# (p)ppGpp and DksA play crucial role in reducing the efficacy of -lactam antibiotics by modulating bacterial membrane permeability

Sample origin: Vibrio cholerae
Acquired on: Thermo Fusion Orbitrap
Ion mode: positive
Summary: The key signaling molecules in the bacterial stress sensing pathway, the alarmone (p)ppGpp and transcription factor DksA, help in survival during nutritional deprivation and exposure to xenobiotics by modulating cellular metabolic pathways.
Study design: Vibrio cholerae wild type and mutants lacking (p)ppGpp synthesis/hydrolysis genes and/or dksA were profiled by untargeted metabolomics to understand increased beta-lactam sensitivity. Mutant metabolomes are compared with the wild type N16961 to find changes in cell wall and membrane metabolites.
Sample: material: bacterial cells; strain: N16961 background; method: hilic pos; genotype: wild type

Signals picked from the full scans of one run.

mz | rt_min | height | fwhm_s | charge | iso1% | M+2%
619.783 | 4.88 | 1.8e4 | 20 | - | - | -
460.962 | 4.88 | 1.6e4 | 16 | - | - | -
693.715 | 4.88 | 1.4e4 | 16 | - | - | -
603.809 | 4.88 | 1.4e4 | 18 | - | - | -
677.741 | 4.88 | 1.2e4 | 18 | - | - | -
601.811 | 4.88 | 1.1e4 | 16 | - | - | -
695.712 | 4.88 | 1.1e4 | 16 | - | - | -
189.123 | 4.88 | 9.8e3 | 16 | - | - | -
737.038 | 4.88 | 9.3e3 | 9 | - | - | -
226.180 | 4.88 | 8.4e3 | 59 | - | - | -
753.671 | 4.88 | 7.1e3 | 13 | - | - | -
589.173 | 4.88 | 6.4e3 | 9 | - | - | -
205.086 | 4.88 | 6.3e3 | 36 | - | - | -
285.096 | 4.91 | 3.4e4 | 16 | - | - | -
545.850 | 4.91 | 3.3e4 | 20 | - | - | -
414.215 | 4.91 | 2.9e4 | 14 | - | - | -
529.876 | 4.91 | 2.3e4 | 20 | - | - | -
417.969 | 4.91 | 1.8e4 | 16 | - | - | -
382.011 | 4.91 | 1.5e4 | 14 | - | - | -
283.091 | 4.91 | 1.4e4 | 14 | - | - | -
643.103 | 4.91 | 1.4e4 | 13 | - | - | -
453.946 | 4.91 | 1.4e4 | 16 | - | - | -
202.144 | 4.91 | 1.3e4 | 16 | - | - | -
183.063 | 4.91 | 1.1e4 | 16 | - | - | -
288.094 | 4.91 | 1.1e4 | 13 | - | - | -
153.054 | 4.91 | 1.1e4 | 14 | - | - | -
605.806 | 4.91 | 1.0e4 | 14 | - | - | -
455.943 | 4.91 | 9.8e3 | 13 | - | - | -
755.009 | 4.91 | 9.7e3 | 13 | - | - | -
377.263 | 4.91 | 8.5e3 | 36 | - | - | -
184.047 | 4.91 | 7.3e3 | 14 | - | - | -
274.886 | 4.91 | 6.5e3 | 9 | - | - | -
156.052 | 4.91 | 6.2e3 | 13 | - | - | -
360.011 | 4.94 | 7.9e4 | 16 | 1 | 12 | 17
194.946 | 4.94 | 5.9e4 | 13 | - | - | -
244.111 | 4.94 | 5.5e4 | 16 | 1 | 13 | -
342.152 | 4.94 | 4.6e4 | 16 | - | - | -
605.147 | 4.94 | 4.3e4 | 13 | 1 | 22 | -
290.860 | 4.94 | 3.1e4 | 13 | - | - | -
567.191 | 4.94 | 3.0e4 | 14 | - | - | -
323.052 | 4.94 | 2.5e4 | 20 | - | - | -
344.037 | 4.94 | 2.2e4 | 16 | - | - | -
282.083 | 4.94 | 2.2e4 | 14 | - | - | -
272.099 | 4.94 | 1.6e4 | 12 | - | - | -
753.012 | 4.94 | 1.5e4 | 11 | - | - | -
300.094 | 4.94 | 1.4e4 | 16 | - | - | -
679.079 | 4.94 | 1.4e4 | 13 | - | - | -
320.039 | 4.94 | 1.3e4 | 16 | - | - | -
617.785 | 4.94 | 1.3e4 | 16 | - | - | -
297.217 | 4.94 | 1.3e4 | 93 | - | - | -
196.944 | 4.94 | 9.7e3 | 9 | - | - | -
515.993 | 4.94 | 9.6e3 | 11 | - | - | -
478.038 | 4.94 | 8.6e3 | 7 | - | - | -
738.528 | 4.94 | 7.3e3 | 11 | - | - | -
427.378 | 4.94 | 7.2e3 | 30 | - | - | -
588.588 | 4.94 | 6.7e3 | 11 | - | - | -
227.043 | 4.97 | 9.3e4 | 7 | - | - | -
398.169 | 4.97 | 5.1e4 | 11 | 1 | 17 | -
189.087 | 4.97 | 3.3e4 | 7 | - | - | -
297.181 | 4.97 | 3.1e4 | 14 | - | - | -
353.147 | 4.97 | 2.8e4 | 13 | - | - | -
436.125 | 4.97 | 2.0e4 | 11 | - | - | -
366.790 | 4.97 | 1.9e4 | 11 | - | - | -
211.069 | 4.97 | 1.8e4 | 7 | - | - | -
547.847 | 4.97 | 1.7e4 | 20 | - | - | -
182.118 | 4.97 | 1.1e4 | 25 | - | - | -
234.900 | 4.97 | 8.2e3 | 9 | - | - | -
348.819 | 4.97 | 8.0e3 | 11 | - | - | -
101.107 | 4.97 | 7.5e3 | 48 | - | - | -
139.075 | 4.97 | 6.2e3 | 46 | - | - | -
315.192 | 5.00 | 2.2e4 | 14 | - | - | -
128.071 | 5.00 | 6.5e3 | 14 | - | - | -
146.118 | 5.03 | 3.3e4 | 14 | - | - | -
184.072 | 5.03 | 1.8e4 | 13 | - | - | -
203.139 | 5.03 | 1.2e4 | 7 | - | - | -
454.699 | 5.03 | 6.9e3 | 11 | - | - | -
710.349 | 5.03 | 6.7e3 | 11 | - | - | -
172.097 | 5.03 | 6.2e3 | 9 | - | - | -
409.272 | 5.03 | 6.0e3 | 14 | - | - | -
378.675 | 5.06 | 1.9e4 | 23 | - | - | -
331.198 | 5.06 | 1.2e4 | 9 | - | - | -
474.574 | 5.06 | 9.9e3 | 18 | - | - | -
490.548 | 5.06 | 9.2e3 | 16 | - | - | -
435.645 | 5.06 | 6.2e3 | 9 | - | - | -
289.237 | 5.06 | 6.2e3 | 27 | - | - | -
166.123 | 5.09 | 5.5e4 | 7 | - | - | -
555.099 | 5.09 | 3.1e4 | 7 | - | - | -
414.618 | 5.09 | 2.2e4 | 18 | - | - | -
488.551 | 5.09 | 2.2e4 | 18 | - | - | -
542.514 | 5.09 | 2.1e4 | 16 | - | - | -
560.486 | 5.09 | 2.1e4 | 16 | - | - | -
501.169 | 5.09 | 2.0e4 | 7 | - | - | -
466.585 | 5.09 | 1.9e4 | 16 | - | - | -
620.442 | 5.09 | 1.6e4 | 16 | - | - | -
122.097 | 5.09 | 1.6e4 | 11 | - | - | -
692.377 | 5.09 | 1.2e4 | 39 | - | - | -
616.447 | 5.09 | 1.1e4 | 12 | - | - | -
696.372 | 5.09 | 9.0e3 | 11 | - | - | -
419.671 | 5.09 | 8.7e3 | 12 | - | - | -
678.400 | 5.09 | 8.5e3 | 9 | - | - | -
600.473 | 5.09 | 7.4e3 | 9 | - | - | -
708.351 | 5.09 | 7.2e3 | 7 | - | - | -
306.740 | 5.09 | 7.1e3 | 9 | - | - | -
400.641 | 5.09 | 6.5e3 | 11 | - | - | -
396.647 | 5.12 | 4.3e4 | 16 | - | - | -
468.582 | 5.12 | 4.0e4 | 18 | - | - | -
100.112 | 5.12 | 3.8e4 | 9 | - | - | -
484.556 | 5.12 | 3.2e4 | 16 | - | - | -
472.577 | 5.12 | 2.7e4 | 16 | - | - | -
392.652 | 5.12 | 2.6e4 | 16 | - | - | -
544.512 | 5.12 | 2.5e4 | 16 | - | - | -
452.608 | 5.12 | 1.9e4 | 16 | - | - | -
618.444 | 5.12 | 1.9e4 | 12 | - | - | -
528.538 | 5.12 | 1.7e4 | 14 | - | - | -
562.483 | 5.12 | 1.6e4 | 12 | - | - | -
634.418 | 5.12 | 1.3e4 | 14 | - | - | -
456.602 | 5.12 | 1.2e4 | 18 | - | - | -
602.470 | 5.12 | 1.1e4 | 12 | - | - | -
632.421 | 5.12 | 1.1e4 | 11 | - | - | -
622.439 | 5.12 | 1.1e4 | 9 | - | - | -
530.535 | 5.12 | 1.0e4 | 14 | - | - | -
676.403 | 5.12 | 9.7e3 | 11 | - | - | -
376.678 | 5.12 | 9.4e3 | 93 | - | - | -
540.517 | 5.12 | 9.0e3 | 9 | - | - | -
817.714 | 5.12 | 8.5e3 | 18 | - | - | -
222.796 | 5.12 | 8.4e3 | 11 | - | - | -
564.480 | 5.12 | 8.2e3 | 9 | - | - | -
139.070 | 5.12 | 6.9e3 | 11 | - | - | -
191.887 | 5.12 | 6.8e3 | 11 | - | - | -
190.823 | 5.12 | 6.7e3 | 9 | - | - | -
859.572 | 5.12 | 6.4e3 | 9 | - | - | -
338.688 | 5.15 | 6.3e4 | 93 | - | - | -
320.717 | 5.15 | 5.3e4 | 18 | - | - | -
410.623 | 5.15 | 5.0e4 | 16 | - | - | -
470.579 | 5.15 | 4.5e4 | 16 | - | - | -
631.611 | 5.15 | 4.4e4 | 7 | 1 | 48 | -
318.720 | 5.15 | 3.9e4 | 16 | - | - | -
486.553 | 5.15 | 3.8e4 | 14 | - | - | -
408.626 | 5.15 | 3.3e4 | 16 | - | - | -
117.139 | 5.15 | 3.1e4 | 135 | - | - | -
115.087 | 5.15 | 3.0e4 | 7 | - | - | -
340.686 | 5.15 | 2.3e4 | 20 | - | - | -
454.605 | 5.15 | 2.0e4 | 18 | - | - | -
546.509 | 5.15 | 1.9e4 | 16 | - | - | -
398.644 | 5.15 | 1.8e4 | 18 | - | - | -
558.489 | 5.15 | 1.7e4 | 12 | - | - | -
380.672 | 5.15 | 1.5e4 | 16 | - | - | -
304.743 | 5.15 | 1.4e4 | 14 | - | - | -
482.559 | 5.15 | 1.4e4 | 43 | - | - | -
156.984 | 5.15 | 1.2e4 | 78 | - | - | -
526.540 | 5.15 | 1.2e4 | 18 | - | - | -
167.118 | 5.15 | 1.1e4 | 9 | - | - | -
302.746 | 5.15 | 1.1e4 | 11 | - | - | -
450.610 | 5.15 | 1.0e4 | 12 | - | - | -
189.890 | 5.15 | 1.0e4 | 12 | - | - | -
298.726 | 5.15 | 1.0e4 | 11 | - | - | -
374.656 | 5.15 | 9.7e3 | 7 | - | - | -
548.506 | 5.15 | 9.7e3 | 11 | - | - | -
845.596 | 5.15 | 9.4e3 | 9 | - | - | -
511.575 | 5.15 | 9.1e3 | 11 | - | - | -
448.588 | 5.15 | 8.8e3 | 9 | - | - | -
236.157 | 5.15 | 8.7e3 | 12 | - | - | -
327.130 | 5.15 | 8.3e3 | 14 | - | - | -
864.528 | 5.15 | 7.9e3 | 7 | - | - | -
604.468 | 5.15 | 7.8e3 | 11 | - | - | -
423.666 | 5.15 | 7.2e3 | 16 | - | - | -
822.670 | 5.15 | 6.9e3 | 9 | - | - | -
866.525 | 5.15 | 6.7e3 | 7 | - | - | -
840.641 | 5.15 | 6.0e3 | 12 | - | - | -
513.572 | 5.15 | 6.0e3 | 11 | - | - | -
394.649 | 5.18 | 4.8e4 | 23 | - | - | -
300.192 | 5.18 | 1.7e4 | 62 | - | - | -
166.107 | 5.18 | 1.3e4 | 12 | - | - | -
694.374 | 5.18 | 1.2e4 | 18 | - | - | -
192.175 | 5.18 | 1.1e4 | 59 | - | - | -
242.795 | 5.18 | 1.1e4 | 11 | - | - | -
224.793 | 5.18 | 9.6e3 | 14 | - | - | -
819.711 | 5.18 | 6.7e3 | 21 | - | - | -
144.102 | 5.21 | 8.1e4 | 12 | - | - | -
219.134 | 5.21 | 4.4e4 | 7 | - | - | -
159.113 | 5.21 | 2.2e4 | 12 | - | - | -
134.118 | 5.21 | 1.8e4 | 11 | - | - | -
141.102 | 5.21 | 1.5e4 | 9 | - | - | -
205.118 | 5.21 | 1.3e4 | 7 | - | - | -
140.068 | 5.21 | 9.6e3 | 7 | - | - | -
692.512 | 5.21 | 9.3e3 | 14 | - | - | -
217.107 | 5.21 | 8.5e3 | 36 | - | - | -
111.092 | 5.21 | 7.4e3 | 64 | - | - | -
156.042 | 5.24 | 9.5e4 | 11 | - | - | -
481.400 | 5.24 | 4.5e4 | 7 | 1 | 35 | -
408.762 | 5.24 | 4.3e4 | 14 | - | - | -
484.692 | 5.24 | 2.8e4 | 14 | - | - | -
468.718 | 5.24 | 2.6e4 | 16 | - | - | -
466.720 | 5.24 | 2.2e4 | 16 | - | - | -
486.689 | 5.24 | 1.9e4 | 14 | - | - | -
542.650 | 5.24 | 1.8e4 | 16 | - | - | -
560.621 | 5.24 | 1.4e4 | 12 | - | - | -
378.811 | 5.24 | 1.4e4 | 11 | - | - | -
470.715 | 5.24 | 1.3e4 | 14 | - | - | -
540.653 | 5.24 | 1.1e4 | 12 | - | - | -
